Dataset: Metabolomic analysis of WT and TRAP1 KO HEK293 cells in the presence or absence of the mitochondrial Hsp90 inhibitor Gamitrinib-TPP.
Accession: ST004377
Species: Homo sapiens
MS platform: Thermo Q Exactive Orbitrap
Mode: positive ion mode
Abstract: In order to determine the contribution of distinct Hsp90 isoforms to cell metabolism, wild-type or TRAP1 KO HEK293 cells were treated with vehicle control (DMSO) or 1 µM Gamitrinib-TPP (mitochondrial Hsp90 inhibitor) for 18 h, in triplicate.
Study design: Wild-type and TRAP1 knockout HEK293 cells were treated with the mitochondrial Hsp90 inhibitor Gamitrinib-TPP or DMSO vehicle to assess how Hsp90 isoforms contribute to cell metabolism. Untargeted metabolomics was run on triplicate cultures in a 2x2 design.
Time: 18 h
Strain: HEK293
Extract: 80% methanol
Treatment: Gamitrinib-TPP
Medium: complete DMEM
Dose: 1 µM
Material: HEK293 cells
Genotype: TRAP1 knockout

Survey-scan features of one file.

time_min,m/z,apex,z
9.77,284.134,3.6e4,-
9.77,162.951,2.2e4,-
9.77,429.093,1.4e4,-
9.79,407.111,2.6e4,-
9.79,371.113,2.0e4,-
9.79,113.035,1.7e4,-
9.79,240.095,1.6e4,-
9.79,306.116,1.5e4,-
9.79,383.023,1.4e4,-
9.82,385.129,1.5e5,1
9.82,177.087,2.7e4,-
9.82,183.043,1.7e4,-
9.82,276.144,1.4e4,-
9.82,243.109,1.3e4,-
9.84,393.297,6.3e4,-
9.84,233.107,4.4e4,-
9.84,263.073,3.6e4,-
9.84,339.060,2.0e4,-
9.84,150.113,1.9e4,-
9.84,230.114,1.6e4,-
9.84,149.117,1.5e4,-
9.84,187.058,1.5e4,-
9.84,225.991,1.4e4,-
9.86,218.114,3.7e4,-
9.86,188.176,2.2e4,-
9.86,510.959,1.3e4,-
9.88,210.017,9.5e4,-
9.88,148.097,7.5e4,-
9.88,301.021,5.9e4,-
9.88,149.027,4.1e4,-
9.88,236.073,3.3e4,-
9.88,174.087,2.7e4,-
9.88,250.178,1.9e4,-
9.88,169.058,1.7e4,-
9.88,189.123,1.4e4,-
9.88,114.095,1.3e4,-
9.90,247.140,7.8e4,-
9.90,290.160,7.2e4,-
9.90,204.009,6.2e4,-
9.90,285.043,5.5e4,-
9.90,190.107,5.5e4,-
9.90,180.087,4.2e4,-
9.90,216.066,2.1e4,-
9.90,261.144,1.8e4,-
9.92,405.199,2.9e4,-
9.92,266.173,2.8e4,-
9.92,336.997,1.6e4,-
9.92,178.059,1.5e4,-
9.95,261.121,3.9e4,-
9.95,116.107,3.8e4,-
9.95,161.092,3.2e4,-
9.95,361.041,2.6e4,-
9.95,165.925,2.4e4,-
9.95,401.214,2.2e4,-
9.95,323.011,2.1e4,-
9.95,394.301,2.0e4,-
9.95,405.989,1.4e4,-
9.95,150.998,1.3e4,-
9.97,229.118,1.3e5,1
9.97,193.095,7.5e4,-
9.97,252.144,5.5e4,-
9.97,384.083,4.7e4,-
9.97,147.022,3.8e4,-
9.97,198.089,3.6e4,-
9.97,225.034,2.7e4,-
9.97,162.076,2.6e4,-
9.97,308.091,2.2e4,-
9.97,177.069,1.7e4,-
9.97,290.269,1.4e4,-
9.99,263.061,1.7e5,1
9.99,224.059,5.5e4,-
9.99,175.119,3.9e4,-
9.99,239.139,3.0e4,-
9.99,323.001,2.4e4,-
9.99,506.988,2.1e4,-
9.99,193.002,2.0e4,-
9.99,452.881,1.9e4,-
9.99,464.944,1.8e4,-
9.99,423.999,1.7e4,-
9.99,173.165,1.6e4,-
9.99,277.085,1.4e4,-
9.99,386.967,1.4e4,-
9.99,321.068,1.3e4,-
10.01,279.039,1.1e5,1
10.01,142.948,8.0e4,-
10.01,233.063,7.5e4,-
10.01,164.930,7.1e4,-
10.01,192.087,3.5e4,-
10.01,227.061,1.9e4,-
10.01,364.984,1.8e4,-
10.01,285.055,1.7e4,-
10.03,307.026,8.7e4,-
10.03,176.030,8.2e4,-
10.03,72.055,8.1e4,-
10.03,424.996,7.8e4,-
10.03,406.985,6.8e4,-
10.03,459.102,5.2e4,-
10.03,275.135,4.2e4,-
10.03,82.945,3.7e4,-
10.03,117.102,2.4e4,-
10.03,327.008,2.1e4,-
10.05,383.115,1.5e5,1
10.05,320.065,1.1e5,-
10.05,520.984,4.6e4,-
10.05,132.114,4.3e4,-
10.05,202.123,3.4e4,-
10.05,172.152,2.8e4,-
10.07,306.030,3.1e4,-
10.09,216.033,1.5e5,-
10.09,132.054,1.4e5,-
10.09,258.044,6.6e4,-
10.09,343.087,3.3e4,-
10.11,132.057,1.5e5,-
10.11,140.068,9.0e4,-
10.11,132.095,8.6e4,-
10.11,544.153,5.2e4,-
10.11,509.072,4.8e4,-
10.11,282.005,4.6e4,-
10.11,233.999,4.0e4,-
10.11,111.092,2.7e4,-
10.11,460.077,2.1e4,-
10.11,103.131,2.1e4,-
10.13,334.122,1.6e5,-
10.13,329.092,1.4e5,-
10.13,274.017,4.9e4,-
10.13,186.034,4.6e4,-
10.13,125.107,4.4e4,-
10.15,210.054,1.1e5,-
10.15,438.179,1.1e5,-
10.15,344.134,7.6e4,-
10.15,247.129,4.9e4,-
10.15,365.068,2.7e4,-
10.17,343.164,1.7e5,-
10.17,263.159,8.1e4,-
10.17,212.017,5.1e4,-
10.17,115.050,2.7e4,-
10.19,195.085,2.1e5,-
10.19,72.055,1.8e5,-
10.19,192.014,1.2e5,-
10.19,126.091,7.0e4,-
10.19,131.163,5.6e4,-
10.19,286.125,3.4e4,-
10.19,92.011,2.0e4,-
10.21,389.179,1.7e5,-
10.21,152.022,1.6e5,-
10.21,135.084,9.3e4,-
10.21,221.018,9.0e4,-
10.21,542.230,8.6e4,-
10.21,547.266,8.0e4,-
10.21,181.008,5.9e4,-
10.21,126.077,4.7e4,-
10.21,525.285,3.3e4,-
10.21,87.055,2.5e4,-
10.23,496.216,6.9e4,-
10.23,448.150,2.8e4,-
10.25,87.079,2.1e5,-
10.25,190.130,1.3e5,-
10.25,263.131,1.1e5,-
10.25,426.168,7.8e4,-
10.25,421.131,5.2e4,-
10.27,265.151,1.4e5,-
10.27,317.080,1.2e5,-
10.27,522.171,9.7e4,-
10.27,436.138,9.0e4,-
10.27,365.146,7.6e4,-
10.27,483.148,3.3e4,-
10.27,449.060,3.3e4,-
10.27,236.073,3.0e4,-
10.27,92.059,1.9e4,-
10.29,390.105,2.0e5,-
10.29,168.077,1.0e5,-
10.29,120.060,7.8e4,-
10.29,96.044,7.5e4,-
10.29,198.097,6.6e4,-
10.29,363.028,5.8e4,-
10.29,124.039,5.0e4,-
10.29,117.102,2.1e4,-
10.31,173.030,1.0e5,-
10.31,446.109,9.7e4,-
10.31,195.122,7.9e4,-
10.31,309.128,6.0e4,-
10.31,396.129,5.6e4,-
10.31,112.051,3.0e4,-
10.31,96.064,2.1e4,-
10.31,593.147,2.0e4,-
10.33,488.178,1.3e5,-
10.33,142.948,1.0e5,-
10.33,318.097,8.5e4,-
10.33,151.048,8.5e4,-
10.33,407.075,8.2e4,-
10.33,127.087,6.7e4,-
10.33,198.209,6.5e4,-
10.33,308.114,5.8e4,-
10.33,214.067,5.7e4,-
10.33,331.110,4.9e4,-
10.33,509.071,3.1e4,-
10.33,323.011,2.4e4,-
10.35,132.095,1.8e5,-
10.35,250.051,1.5e5,-
10.35,385.003,1.5e5,-
